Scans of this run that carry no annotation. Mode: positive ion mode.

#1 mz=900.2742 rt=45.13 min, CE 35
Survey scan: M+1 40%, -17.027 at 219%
    881.2607  32
    863.5336  30
    856.4915  100
    838.7181  62
    768.2291  27
    742.5022  23
    738.4423  35
    706.9903  62
    703.2657  11
    701.3026  35
    652.3613  65
    525.7904  21
    405.2952  11
    270.7311  64

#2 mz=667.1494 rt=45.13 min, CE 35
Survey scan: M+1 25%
    649.3173  5
    623.1172  3
    581.1378  5
    536.1204  15
    535.1545  56
    491.1584  3
    449.1298  4
    419.1880  2
    288.0855  16
    287.1154  100

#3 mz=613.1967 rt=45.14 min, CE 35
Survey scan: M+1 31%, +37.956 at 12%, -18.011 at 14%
    596.4442  14
    595.5396  33
    594.7081  100
    585.4110  14
    584.2532  10
    581.2145  9
    577.3377  25
    576.3860  24
    569.5187  13
    568.3549  19
    566.4210  19
    564.4380  14
    563.6235  10
    559.4061  20
    552.4911  21
    551.1564  8
    548.3043  12
    530.7427  7
    508.5882  11
    504.9737  20
    498.3675  14
    491.5196  29
    484.2066  9
    480.1440  11
    447.5295  29
    446.3267  12
    434.1833  43
    429.4712  9
    401.9703  10
    347.3225  8
    312.3517  8
    309.0797  15
    287.0618  7
    284.9467  20
    274.3387  10
    187.1467  7

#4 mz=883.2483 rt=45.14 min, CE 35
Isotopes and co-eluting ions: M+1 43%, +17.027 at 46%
    866.5876  45
    840.0611  36
    794.6237  71
    752.1381  24
    748.7155  55
    746.6696  79
    736.2226  73
    731.2088  39
    719.9184  47
    706.5392  84
    704.6548  24
    691.5064  26
    569.5082  34
    550.3599  100
    457.3328  34
    441.1143  40
    270.8801  18

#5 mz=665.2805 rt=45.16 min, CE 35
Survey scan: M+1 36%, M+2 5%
    647.3527  100
    629.2542  10
    621.2823  64
    611.2017  3
    603.2913  9
    585.4012  13
    508.0930  16
    490.2994  4
    464.3933  44
    401.3090  4
    315.2358  6
    299.2721  3

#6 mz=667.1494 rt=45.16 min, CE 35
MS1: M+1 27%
    649.2764  6
    623.1686  3
    581.0986  5
    536.1547  18
    535.1548  59
    491.1875  4
    449.0803  5
    288.1660  18
    287.0836  100

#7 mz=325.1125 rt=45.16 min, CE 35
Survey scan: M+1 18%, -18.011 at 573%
    269.2435  19
    268.1658  100
    212.0534  3

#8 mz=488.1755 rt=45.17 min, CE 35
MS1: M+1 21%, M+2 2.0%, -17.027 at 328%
    472.2367  16
    471.3973  100
    470.3709  51
    461.7054  18
    459.1720  10
    457.1387  11
    456.1381  7
    445.2043  27
    443.2901  30
    430.3233  8
    429.1429  11
    428.3511  11
    424.1975  7
    422.2308  8
    418.2022  12
    417.1231  15
    407.0036  25
    389.2805  6
    356.2519  17
    352.1627  7
    341.1496  31
    337.3676  12
    325.0244  15
    313.3181  34
    309.3543  10
    307.7755  16
    302.2435  8
    300.0377  11
    296.3056  13
    290.1535  10
    283.3128  14
    269.2780  23
    264.9712  8
    255.3159  11
    232.1397  6
    227.0579  8

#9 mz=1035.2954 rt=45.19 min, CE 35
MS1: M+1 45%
    1017.3993  100
    1016.5613  13
    948.0393  68
    914.6663  17
    912.4438  20
    836.3517  55
    786.4020  21
    769.6503  22
    705.6381  17
    603.1207  21
    589.5593  10
    573.2638  91
    550.5200  32
    461.6606  7
    412.2952  14

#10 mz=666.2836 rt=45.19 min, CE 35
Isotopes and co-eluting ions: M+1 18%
    648.3472  46
    647.2933  100
    630.3471  5
    629.3067  10
    622.3882  26
    621.2917  59
    611.2586  2
    604.3562  4
    603.3029  8
    586.3389  7
    585.2972  16
    509.2606  4
    508.1692  18
    490.2097  5
    468.1761  2
    465.3647  15
    464.3240  44
    401.2773  6
    315.3702  3
    299.2334  3

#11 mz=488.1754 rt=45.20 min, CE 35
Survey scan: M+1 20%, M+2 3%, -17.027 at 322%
    479.4448  14
    472.1804  5
    471.4658  100
    470.4975  39
    469.4131  5
    461.4164  14
    460.4325  25
    457.3217  16
    455.1608  4
    453.1888  18
    446.0936  5
    445.1176  21
    443.4868  13
    429.4170  6
    426.2406  5
    420.3883  4
    411.2025  7
    402.9894  3
    389.1444  8
    383.4168  7
    367.0656  5
    365.1935  4
    356.3690  8
    355.2899  12
    351.2293  6
    335.3328  11
    331.2609  7
    312.9896  9
    308.0897  6
    307.2608  4
    284.9165  6
    274.2029  3
    239.0928  3
    235.2510  4
    191.1714  4
    185.0919  5

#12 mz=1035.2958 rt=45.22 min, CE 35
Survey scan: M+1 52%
    1017.5739  8
    1016.6902  100
    992.0750  29
    990.4999  5
    976.2654  14
    872.6903  7
    836.4645  8
    833.4589  3
    774.1322  18
    744.4616  21
    733.4203  20
    726.0692  38
    689.4844  5
    622.4839  13
    604.4404  14
    601.5344  15
    486.6846  38

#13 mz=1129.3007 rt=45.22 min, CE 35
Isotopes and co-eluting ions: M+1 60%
    1111.4504  84
    1093.6991  42
    1086.0947  100
    848.0367  21
    741.5223  59

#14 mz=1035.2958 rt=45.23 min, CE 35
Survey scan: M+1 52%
    1017.6372  100
    999.6829  12
    992.6392  36
    991.2468  58
    976.1465  8
    960.6628  33
    947.6631  34
    904.2559  20
    876.9784  39
    861.9026  20
    855.2802  31
    839.7080  9
    817.4713  23
    751.2926  15
    734.3468  53
    707.2052  18
    704.3542  31
    622.5591  5
    587.5288  16
    565.3511  11
    515.2562  10
    392.0435  9
    391.2762  37
    350.9478  45

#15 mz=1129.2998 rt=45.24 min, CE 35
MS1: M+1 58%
    1098.2227  100
    1066.4946  85
    978.5464  40
    840.7622  26
    837.7239  42
    653.4131  82
    599.3146  73
    541.2996  55
    403.2994  49

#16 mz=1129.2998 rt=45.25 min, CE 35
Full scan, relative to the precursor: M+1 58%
    1112.7798  24
    1100.3203  56
    1047.0483  54
    998.2710  100
    953.1061  8
    877.2958  68
    814.3003  19
    773.5911  30
    771.7484  60
    733.7582  24
    715.1377  25
    670.6750  78
    557.0859  21
    554.5655  17
    545.3545  41

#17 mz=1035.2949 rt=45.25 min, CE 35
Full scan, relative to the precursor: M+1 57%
    998.9580  61
    933.2773  83
    915.1910  100
    873.4309  26
    854.7804  89
    808.8436  98
    740.3480  57
    679.6039  18
    430.4716  65

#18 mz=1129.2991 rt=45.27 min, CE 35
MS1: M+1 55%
    952.5370  100
    881.8105  91
    801.2878  46

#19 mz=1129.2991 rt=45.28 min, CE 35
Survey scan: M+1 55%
    1052.2957  56
    1023.1975  15
    998.5942  100
    821.8263  46
    729.5408  17
    584.5830  22
    551.3969  53
    545.0721  57
    519.4341  17
    325.6575  33

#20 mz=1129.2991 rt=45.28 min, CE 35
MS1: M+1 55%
    1112.6543  91
    1094.6849  4
    1076.4602  19
    1038.0046  18
    969.6580  19
    951.3224  15
    918.3597  14
    861.3503  13
    817.7944  23
    797.1286  32
    764.7245  22
    728.4854  12
    668.4732  38
    631.1968  100
    594.4021  14
    498.5338  22
    488.3889  41

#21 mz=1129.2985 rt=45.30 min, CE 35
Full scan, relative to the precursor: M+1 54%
    1110.8901  37
    1080.5674  51
    1071.3262  18
    1069.6073  15
    1069.0024  28
    953.6125  75
    803.9396  100
    707.2589  22
    688.2680  23
    611.6166  32
    556.0132  37
    472.3603  51
    404.1005  20
    346.8007  29

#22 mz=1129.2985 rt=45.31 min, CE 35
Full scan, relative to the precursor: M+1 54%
    1094.8242  20
    1084.6595  59
    1068.0800  58
    999.3729  67
    981.7262  7
    968.6447  71
    965.9474  16
    954.0996  69
    916.2112  78
    819.4020  44
    788.1838  100
    763.7585  13
    658.4301  62
    642.2621  83
    631.1049  23
    566.2639  11

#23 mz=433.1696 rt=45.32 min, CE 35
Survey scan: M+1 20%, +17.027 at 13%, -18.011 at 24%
    415.2776  12
    397.2635  6
    387.2647  3
    373.2182  5
    276.9967  9
    271.0972  100
    259.0589  4
    231.0180  10
    185.0975  17
    173.0706  12
    167.0261  11
    157.0219  11
    139.1245  39
    127.0054  4

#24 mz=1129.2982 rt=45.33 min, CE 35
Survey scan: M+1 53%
    1112.3694  24
    1065.1384  76
    1044.0884  18
    1030.6383  13
    1013.5151  17
    987.5657  100
    982.3964  35
    969.6302  25
    965.6332  44
    749.5465  15
    631.4726  20
    599.5076  11
    350.3794  14

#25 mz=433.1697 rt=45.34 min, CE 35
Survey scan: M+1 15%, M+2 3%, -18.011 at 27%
    415.1222  14
    397.2285  8
    373.1497  6
    277.0093  11
    271.0979  100
    258.9964  5
    231.0381  10
    184.9478  22
    173.0794  12
    166.9686  12
    157.0966  9
    139.0382  44
    126.9816  4

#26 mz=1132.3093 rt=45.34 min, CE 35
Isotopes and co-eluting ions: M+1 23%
    962.4805  59
    900.9033  40
    887.1345  100
    822.8042  39
    796.3955  29
    580.5883  33
    553.5869  8
    378.2570  36
    340.3860  13

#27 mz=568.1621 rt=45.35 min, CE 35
    436.1920  32
    435.1255  74
    434.0971  32
    433.1287  15
    406.2952  3
    405.1026  9
    403.9896  5
    393.3893  2
    274.1722  16
    273.0541  86
    272.0656  100
    271.0914  91

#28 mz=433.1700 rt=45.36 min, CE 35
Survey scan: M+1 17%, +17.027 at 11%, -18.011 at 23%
    415.2019  8
    414.5019  2
    397.2140  6
    373.1654  5
    276.9480  7
    271.0804  100
    259.0695  3
    231.0072  10
    184.9158  16
    172.9621  7
    167.0780  11
    157.1288  7
    139.0827  29
    126.9140  3

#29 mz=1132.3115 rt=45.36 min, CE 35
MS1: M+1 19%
    1114.6658  24
    1104.4370  13
    1098.5449  93
    1060.2795  35
    1037.5760  88
    1036.8081  38
    972.0002  72
    870.7783  100
    849.6198  24
    847.7747  28
    822.6566  47
    808.5197  15
    767.1755  47
    669.1498  15
    591.5636  23
    545.8423  60
    539.3416  48
    516.2454  59
    466.3833  22

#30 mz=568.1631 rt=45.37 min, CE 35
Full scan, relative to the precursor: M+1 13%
    436.0942  55
    435.2139  61
    434.2946  43
    433.3493  16
    406.2314  3
    405.2840  9
    404.1100  4
    274.0820  41
    273.0956  88
    272.0733  100
    271.0532  93

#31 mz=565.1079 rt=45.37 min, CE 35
    433.1132  43
    403.1980  4
    271.0683  100

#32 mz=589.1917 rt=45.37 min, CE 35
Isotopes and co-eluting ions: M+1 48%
    580.1027  31
    574.1445  10
    571.3535  100
    570.2104  73
    559.2181  74
    553.2731  38
    551.8222  43
    543.8216  22
    541.4041  51
    526.5189  10
    505.3376  11
    491.2259  22
    487.3788  27
    455.0333  36
    442.2460  11
    438.8864  9
    436.3736  27
    435.4230  31
    426.7451  58
    419.4293  19
    401.2660  19
    397.3683  18
    387.3467  17
    335.2212  21
    327.1353  21
    326.1844  14
    323.2797  69
    319.1533  15
    318.0978  16
    317.0583  21
    311.1973  24
    301.2670  13
    293.3174  13
    279.3411  17
    257.1940  15
    179.1828  15

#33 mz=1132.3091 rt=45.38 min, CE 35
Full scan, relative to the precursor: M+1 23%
    1113.5715  100
    1105.0992  38
    1044.3350  48
    911.5322  21
    850.7689  6
    849.8944  53
    792.0177  10
    782.5035  17
    748.2466  48
    493.2693  12

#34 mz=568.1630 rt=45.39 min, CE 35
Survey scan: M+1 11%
    436.1006  38
    435.1395  56
    434.1473  26
    433.1328  11
    406.2721  3
    405.2307  6
    404.2248  4
    274.1677  31
    273.0767  68
    272.0815  100
    271.0689  70

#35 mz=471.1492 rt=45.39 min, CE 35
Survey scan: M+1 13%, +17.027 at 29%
    457.4391  4
    454.5299  7
    453.2808  38
    452.5315  9
    449.4577  8
    443.4131  9
    442.2808  8
    439.3093  7
    435.1317  11
    431.7774  3
    427.0847  42
    425.4386  5
    409.1693  12
    385.2675  11
    373.3136  4
    371.6919  8
    355.1699  9
    346.3538  6
    342.2762  5
    341.0333  8
    327.3179  10
    325.0750  5
    323.3308  4
    314.2480  4
    309.0708  8
    307.0792  4
    303.1570  4
    302.1555  3
    289.1120  5
    235.0667  4
    223.1424  100
    214.9724  6
    183.2126  5
    179.0957  15
    164.9978  12
    143.0522  5

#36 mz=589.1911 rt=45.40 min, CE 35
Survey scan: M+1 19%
    573.9709  21
    571.3562  100
    570.2488  35
    561.4623  33
    559.2476  83
    555.7371  8
    552.4868  16
    544.5297  10
    541.2687  11
    530.3685  15
    526.3250  9
    510.7674  14
    502.2900  10
    473.1817  10
    459.1285  12
    441.7140  8
    438.5219  23
    432.4547  13
    426.5190  15
    424.2572  9
    419.2464  11
    406.2662  24
    396.2451  11
    365.3218  8
    353.3615  16
    341.3254  9
    335.3914  11
    325.2540  12
    323.1517  37
    318.2825  10
    317.3499  19
    311.3862  23
    307.2982  11
    279.3070  11
    277.2495  8
    257.1155  16

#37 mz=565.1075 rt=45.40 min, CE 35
    433.1077  39
    403.1728  2
    271.0433  100

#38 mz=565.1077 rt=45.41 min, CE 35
    433.1559  41
    403.1719  3
    271.0569  100

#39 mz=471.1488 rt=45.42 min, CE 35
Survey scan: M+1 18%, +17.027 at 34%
    462.4737  22
    457.3343  28
    453.3628  90
    441.0837  13
    435.1319  37
    427.2082  86
    426.1759  12
    425.2848  11
    421.5097  12
    417.0897  19
    413.7769  16
    408.2978  15
    385.2034  16
    379.7265  10
    377.2719  19
    372.8795  15
    359.1241  11
    355.1684  15
    341.1613  66
    339.0686  11
    327.3212  31
    325.2740  22
    309.1055  56
    306.9535  15
    306.2738  10
    303.2517  50
    291.1943  17
    223.2631  100
    221.0261  13
    205.1616  49
    175.9162  15
    174.2230  12
    173.1553  20
    164.9973  32
    137.0034  11
    132.0504  19

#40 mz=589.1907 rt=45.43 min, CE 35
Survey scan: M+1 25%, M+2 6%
    571.5156  26
    570.3870  34
    559.7932  5
    559.1028  100
    553.3822  13
    552.3985  5
    544.6751  9
    541.2328  18
    529.3038  8
    525.0602  6
    523.2725  15
    509.2840  6
    505.3918  4
    467.2838  4
    431.6920  4
    427.1061  7
    419.1329  10
    401.1386  22
    365.4493  4
    347.3146  4
    341.3491  8
    335.2608  6
    333.2274  5
    332.3466  4
    323.1897  28
    321.0922  5
    318.2269  6
    317.0154  19
    311.2108  21
    308.3073  7
    307.2151  4
    301.1236  8
    295.1514  4
    290.8639  10
    279.2010  6
    217.2272  5

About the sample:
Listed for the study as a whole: Petroselinum crispum, blank sample
Acquired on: LTQ-FT (Thermo Fisher Scientific)
This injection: cultivar: Paramount; tissue: shoot; organism: Petroselinum crispum
Data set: LC-MS analysis of parsley
